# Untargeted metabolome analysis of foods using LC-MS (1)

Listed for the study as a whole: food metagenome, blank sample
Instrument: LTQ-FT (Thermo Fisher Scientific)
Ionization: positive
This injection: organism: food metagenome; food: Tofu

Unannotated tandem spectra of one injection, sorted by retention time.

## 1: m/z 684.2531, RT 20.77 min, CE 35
    486.8434/100
    635.1277/91
    492.1703/70
    504.5126/39
    640.2946/33
    666.4246/22
    429.0055/19
    586.0456/15
    355.2798/13
    432.3532/11
    325.1856/9
    343.1017/7

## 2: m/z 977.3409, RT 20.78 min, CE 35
    400.8804/100
    946.7159/18

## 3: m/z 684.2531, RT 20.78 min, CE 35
    667.0111/100
    487.9501/92
    437.1570/81
    648.7307/62
    650.2324/59
    429.8873/34
    604.9880/32
    476.8140/29
    344.1624/29
    325.3940/27
    639.4700/25
    535.2582/14

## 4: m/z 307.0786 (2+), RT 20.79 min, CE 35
    462.1474/100
    151.9928/41
    268.1259/7

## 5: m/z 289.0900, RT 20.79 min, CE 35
    126.9492/100
    270.9319/12
    229.1920/5
    247.1908/5

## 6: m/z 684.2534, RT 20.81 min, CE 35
    504.8940/100
    487.0535/83
    672.9069/62
    649.1058/17
    375.1100/17
    648.2161/16
    429.2240/15
    343.1807/14
    432.7188/12
    560.1090/9
    324.9334/6
    341.0619/4

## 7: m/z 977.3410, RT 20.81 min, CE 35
    923.5505/100
    582.8384/86
    552.8546/42

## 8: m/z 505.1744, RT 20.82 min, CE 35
    487.0314/100
    486.3924/90
    325.0070/87
    496.3022/70
    342.9667/47
    464.1542/43
    376.1709/42
    458.7867/38
    439.0213/34
    402.9534/28
    359.1558/25
    468.4953/24
    422.3894/22
    334.1934/18
    416.4546/18
    302.1169/13
    152.1594/12
    461.2414/9

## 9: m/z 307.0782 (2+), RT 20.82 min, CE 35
    462.1200/100
    151.9766/46
    268.1683/6

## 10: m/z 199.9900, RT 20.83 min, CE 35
    158.9171/100
    182.0162/11

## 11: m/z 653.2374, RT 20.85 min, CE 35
    311.1730/100
    511.3180/90
    289.2879/61
    491.1094/53
    493.4333/38
    617.4444/34
    411.3082/30
    397.0827/24
    635.6192/21
    550.1763/15
    271.8818/7

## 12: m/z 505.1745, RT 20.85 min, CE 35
    486.7895/100
    325.0322/67
    376.0273/65
    405.2590/30
    422.9276/28
    342.8444/25
    463.6715/19
    487.4557/16
    268.0329/13
    424.3076/13
    469.1368/12
    214.9893/11
    458.1410/6
    407.3062/6
    200.2091/6
    386.3734/5
    299.8495/5
    162.8666/5

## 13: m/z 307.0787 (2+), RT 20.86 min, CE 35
    462.2083/100
    151.9270/44
    268.0583/11

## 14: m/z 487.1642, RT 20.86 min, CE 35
    324.9376/100
    443.2282/36
    397.0670/33
    242.9039/19
    470.0157/18
    382.3203/17
    361.1494/14
    445.6797/13
    389.1001/12
    451.2917/9
    163.0832/9
    477.5012/9
    469.0052/8
    306.7919/7
    150.8625/7
    467.2052/7
    370.3147/6
    230.1537/6

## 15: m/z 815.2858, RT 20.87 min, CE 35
    797.3072/100
    717.1646/48
    486.8135/44
    311.0537/37
    660.1715/23

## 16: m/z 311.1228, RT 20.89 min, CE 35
    183.0788/100
    181.9987/82
    164.9191/17
    166.0700/16
    295.2098/16
    294.0454/9
    135.9702/6

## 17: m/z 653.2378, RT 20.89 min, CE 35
    311.1707/100
    491.3906/15
    455.3574/12
    462.9670/11
    616.5082/11
    472.9792/6
    479.9921/5
    397.0403/4

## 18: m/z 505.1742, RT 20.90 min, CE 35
    343.0761/100
    486.8488/87
    376.1568/62
    324.9074/38
    408.7840/27
    488.4181/17
    413.0395/12
    346.7278/11
    487.5126/10
    349.1211/8
    199.1589/6
    288.9969/5

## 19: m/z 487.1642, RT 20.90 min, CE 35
    325.0623/100
    405.8836/68
    290.1012/25
    480.9681/22
    151.8369/21
    461.7119/20
    306.9225/15
    468.3197/13
    336.8602/13
    399.8875/9
    425.1876/8
    396.9586/7
    449.2598/6

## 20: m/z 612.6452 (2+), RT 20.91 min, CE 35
    462.1287/100
    595.2695/6
    488.4573/5
    584.6285/4

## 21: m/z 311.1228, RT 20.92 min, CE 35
    181.9904/100
    182.9373/100
    164.9598/17
    166.0535/16
    295.1003/13
    294.1161/8
    136.0450/6
    137.0556/4

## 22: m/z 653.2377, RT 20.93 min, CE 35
    311.0754/100
    348.1546/47
    532.7249/31
    519.3839/27
    564.6392/26
    634.7329/25
    455.3435/13
    251.2629/11
    437.1743/11

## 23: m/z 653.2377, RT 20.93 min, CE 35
    640.9689/100
    344.0493/85
    512.1241/75
    328.8890/44
    619.7197/38
    491.1086/31
    492.0786/25

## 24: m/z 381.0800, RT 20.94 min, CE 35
    363.0500/100
    334.8938/42
    200.9800/41
    235.2762/19
    193.1102/12
    326.1770/11
    233.7560/11
    208.1792/9
    366.2266/8
    342.9148/8
    130.1175/8
    274.7526/7

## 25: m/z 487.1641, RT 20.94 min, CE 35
    324.8511/100
    478.9109/71
    445.7822/40
    162.9827/32
    451.1516/25
    437.8084/19
    144.8361/15
    306.9634/12
    356.2751/11
    397.0346/7
    469.2567/6
    470.2787/6
    326.1451/5
    323.7873/5

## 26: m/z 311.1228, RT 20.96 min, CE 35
    183.0656/100
    181.9854/89
    165.9498/19
    164.9495/15
    295.1982/13
    294.1115/5
    137.0782/5
    135.9676/5

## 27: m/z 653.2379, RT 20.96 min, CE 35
    456.3562/100
    564.2264/98
    566.8127/90
    610.5969/70
    311.0627/57
    525.0582/35
    538.3492/21

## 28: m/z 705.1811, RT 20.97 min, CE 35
    543.2119/100
    621.7668/6

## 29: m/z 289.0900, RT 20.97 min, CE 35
    126.9731/100
    271.0018/17
    247.2075/6

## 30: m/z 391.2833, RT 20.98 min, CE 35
    148.9573/100
    149.9696/86
    279.9154/74
    166.8147/71
    278.7382/60
    259.1162/52
    289.0392/49
    167.8600/37
    348.1324/31
    349.1474/28
    375.1022/25
    230.9379/18
    374.1118/18
    290.2075/16
    188.9673/15
    283.8979/14
    362.2185/12
    272.1260/12

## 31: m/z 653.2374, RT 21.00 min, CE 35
    311.1357/100
    627.9559/99
    636.2850/83
    645.1432/66
    564.2096/50
    256.7458/50
    608.0891/23

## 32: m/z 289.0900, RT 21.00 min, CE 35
    127.0328/100
    271.1337/9
    248.1297/5

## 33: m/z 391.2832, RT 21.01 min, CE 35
    148.9540/100
    279.9688/62
    149.9900/51
    261.7347/49
    288.9884/44
    374.3850/41
    279.0393/38
    258.9841/34
    306.8216/25
    166.7926/25
    260.8827/24
    244.8492/23
    302.0674/11
    327.2608/8
    346.0226/8
    347.7551/8
    167.9859/8
    375.1239/8

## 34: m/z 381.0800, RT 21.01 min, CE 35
    363.0343/100
    335.2135/51
    251.0652/21
    371.1787/21
    169.9105/19
    351.2177/13
    252.2649/12
    337.2417/11
    192.9305/10
    212.0708/9
    320.2133/9
    359.8102/8
    201.0704/7
    281.0536/7
    301.1076/7
    352.2227/6
    353.1380/6
    289.0182/5

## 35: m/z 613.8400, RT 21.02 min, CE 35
    462.2477/100
    311.0936/12
    487.8813/10
    593.7503/10
    232.8878/6
    543.5176/4
    357.9254/4

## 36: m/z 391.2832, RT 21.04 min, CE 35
    279.8770/100
    148.9336/86
    149.8940/74
    259.0616/42
    261.7224/36
    166.8773/24
    384.4379/20
    168.1292/18
    333.1072/16
    263.2956/12
    252.2110/12
    260.7433/11
    245.0297/10
    231.1081/8
    289.0051/6
    348.1853/5

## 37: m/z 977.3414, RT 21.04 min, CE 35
    311.3657/100
    516.2388/50
    864.1716/35
    817.0052/20
    931.5331/16

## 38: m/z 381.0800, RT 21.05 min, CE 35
    363.0285/100
    373.4011/14
    335.1714/14
    269.8359/14
    251.1357/12
    291.0356/12
    201.1423/11
    218.9569/10
    274.7593/9
    350.0973/9
    348.1711/8
    233.1036/8
    322.3123/7
    371.3344/6
    345.2921/6
    241.0557/5
    374.3540/4

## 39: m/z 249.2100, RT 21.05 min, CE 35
    172.9423/100
    114.8788/18
    230.9742/16
    203.0317/9

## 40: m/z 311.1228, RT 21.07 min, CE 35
    182.0215/100
    165.0797/20
    294.1880/10
    135.9904/4

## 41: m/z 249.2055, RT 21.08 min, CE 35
    172.9711/100
    231.1094/25
    174.9370/11
    203.0059/8
    193.0219/6

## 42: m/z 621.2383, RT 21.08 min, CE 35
    549.4600/100
    312.2048/78
    506.0756/69
    604.1448/69
    311.0713/45
    569.3389/43
    524.1282/37
    585.4106/28
    248.0847/22
    460.4484/21
    490.2720/15
    586.0456/13

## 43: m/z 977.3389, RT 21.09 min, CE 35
    711.5429/100
    855.7774/47
    486.7565/43
    712.7625/43
    748.1575/36
    916.1436/24
    504.1388/11

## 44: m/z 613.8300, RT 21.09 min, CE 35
    462.1576/100
    577.3016/26
    594.7277/10
    541.0876/8
    533.1043/7
    363.8981/5
    481.0335/5

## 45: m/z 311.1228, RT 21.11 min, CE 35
    181.9719/100
    164.9749/19
    294.1869/9

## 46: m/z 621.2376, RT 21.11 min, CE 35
    311.2305/100
    181.9647/8
    514.7021/6
    458.7086/5
    432.8398/4
    585.0274/4

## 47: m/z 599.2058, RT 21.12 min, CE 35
    311.2494/100
    581.0588/69
    436.7668/47
    576.9313/28
    555.3053/14
    536.3843/13
    233.9793/12
    469.0994/9
    490.6758/6
    563.0248/5

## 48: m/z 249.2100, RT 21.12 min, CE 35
    172.9596/100
    230.9438/19
    203.1747/10
    116.9087/7
    175.0300/6

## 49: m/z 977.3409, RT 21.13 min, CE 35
    649.4335/100
    766.1898/43

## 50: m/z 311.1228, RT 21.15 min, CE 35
    181.9924/100
    164.9669/19
    294.1671/8

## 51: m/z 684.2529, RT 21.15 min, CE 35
    504.2296/100
    504.9879/55
    661.1586/41
    324.9719/29
    503.2584/23
    486.5801/23
    375.4539/21
    640.1586/18
    487.2549/15
    555.2886/9

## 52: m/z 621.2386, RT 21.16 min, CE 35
    311.1614/100
    489.2493/9
    603.2084/7
    492.0392/4

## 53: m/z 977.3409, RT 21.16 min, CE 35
    709.9686/100
    796.7508/60
    621.0268/42
    273.0410/36
    863.7831/31
    262.2511/25
    641.3173/24

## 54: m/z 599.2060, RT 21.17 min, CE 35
    311.3049/100
    541.5317/82
    563.0840/46
    414.4278/25
    463.3014/24
    376.9222/22
    493.4942/22
    365.3622/20
    437.1455/20
    391.2348/18
    525.2251/15
    469.1920/14
    470.2022/12
    214.0763/11
    456.4318/10
    294.1855/7
    303.0019/6
    445.0451/5

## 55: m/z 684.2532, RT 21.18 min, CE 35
    486.8253/100
    655.5472/67
    504.8088/57
    491.7802/12
    428.8806/12
    324.8719/11
    289.2922/11
    342.9903/10
    355.2068/6
    611.9294/5
    503.3616/5

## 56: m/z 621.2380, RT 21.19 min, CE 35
    311.1500/100
    584.2552/8
    294.1536/8
    601.1104/7
    474.2900/7
    589.6098/6
    276.1657/5
    413.3749/4

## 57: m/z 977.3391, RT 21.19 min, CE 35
    941.2307/100
    958.9544/29

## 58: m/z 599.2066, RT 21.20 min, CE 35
    311.1265/100
    581.4700/50
    555.0306/43
    419.2106/38
    446.7385/29
    562.7914/28
    509.1824/27
    497.0560/24
    553.1146/22
    431.1584/22
    524.9879/19
    255.3092/18
    363.2534/15
    579.3690/14
    396.6557/10
    501.2676/8

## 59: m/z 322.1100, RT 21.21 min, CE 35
    192.9947/100
    304.0424/11
    176.0131/9

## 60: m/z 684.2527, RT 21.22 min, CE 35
    504.9725/100
    406.4369/22
    429.4225/12
    343.0792/9
    666.6256/9
    486.8696/6

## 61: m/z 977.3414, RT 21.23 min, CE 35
    904.6486/100
    508.6789/79
    288.1620/43
    519.2204/39

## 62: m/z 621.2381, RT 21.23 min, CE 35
    311.9583/100
    364.9158/30
    311.0807/25
    443.2645/19
    496.1752/15
    221.1035/11
    460.0466/8
    506.1683/6
    531.6376/5

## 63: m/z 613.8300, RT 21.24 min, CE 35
    462.2573/100
    580.5466/99
    451.1802/47
    521.0464/39
    415.5037/33
    407.1068/30
    422.0160/30
    395.2549/27
    269.9316/26
    532.0153/25
    596.5329/24
    585.8835/15
    595.7222/11
    357.0828/7

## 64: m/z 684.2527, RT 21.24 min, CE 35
    488.0270/100
    493.2871/62
    587.2275/50
    536.3102/35
    593.3035/33
    504.4117/23
    669.5140/21
    485.2599/20
    233.8897/19
    668.1960/16
    429.2307/14
    623.2965/13
    649.4005/13
    666.9084/11
    641.1425/5

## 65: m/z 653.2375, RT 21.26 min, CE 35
    311.1012/100
    490.3483/41
    491.3394/24
    409.2407/20
    527.1405/17
    591.1356/13
    562.9656/11
    627.4540/7
    461.2298/6

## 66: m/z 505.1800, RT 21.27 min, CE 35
    325.1469/100
    486.8438/74
    496.9261/55
    432.1179/47
    376.1624/32
    153.9564/30
    322.3817/21
    480.2233/21
    433.1153/13

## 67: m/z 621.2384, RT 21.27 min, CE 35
    604.3354/100
    311.1716/69
    312.0785/32
    600.1342/23
    334.2609/17
    365.4524/17
    489.5400/15
    183.0257/10
    586.4500/9
    580.4813/5

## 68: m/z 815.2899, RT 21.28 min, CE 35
    311.2225/100
    717.2565/70
    796.3087/32

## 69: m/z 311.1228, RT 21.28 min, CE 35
    184.0570/100
    183.0953/81
    182.0936/61
    296.1667/17
    295.1706/16
    166.0946/13
    165.0940/13
    166.9515/11
    136.0249/5
    192.1348/5

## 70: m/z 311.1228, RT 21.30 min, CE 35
    183.0827/100
    182.0167/96
    164.9607/18
    165.9853/18
    295.1256/10
    294.1359/9
    137.1037/5
    135.9778/4

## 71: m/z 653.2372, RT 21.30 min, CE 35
    311.2188/100
    565.4774/31
    636.5270/30
    491.1761/29
    443.4411/15
    524.0125/13
    631.3115/12
    492.9813/11
    540.2589/9
    328.8726/9
    353.1154/5

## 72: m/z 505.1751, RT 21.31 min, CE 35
    487.0486/100
    375.9231/68
    342.7281/67
    468.7690/46
    444.7086/40
    371.0871/39
    252.9590/35
    497.0019/28
    325.1163/26
    470.3760/26
    460.3739/15
    397.0212/15
    431.8958/14
    464.0829/13
    329.3663/12
    407.1383/11

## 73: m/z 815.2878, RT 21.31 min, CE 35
    797.4391/100
    622.2133/90
    690.2700/52
    579.3312/43
    573.4542/32
    709.2471/26
    741.5356/22

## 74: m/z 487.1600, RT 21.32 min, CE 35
    325.0378/100
    162.8297/59
    477.7516/42
    354.3371/30
    350.9995/28
    441.9992/25
    143.1813/25
    355.1907/22
    433.4778/22
    306.7724/14
    169.9346/14
    483.2188/13
    427.0101/12
    396.0840/11
    421.6922/11
    469.2606/10
    468.5216/10
    369.1581/9
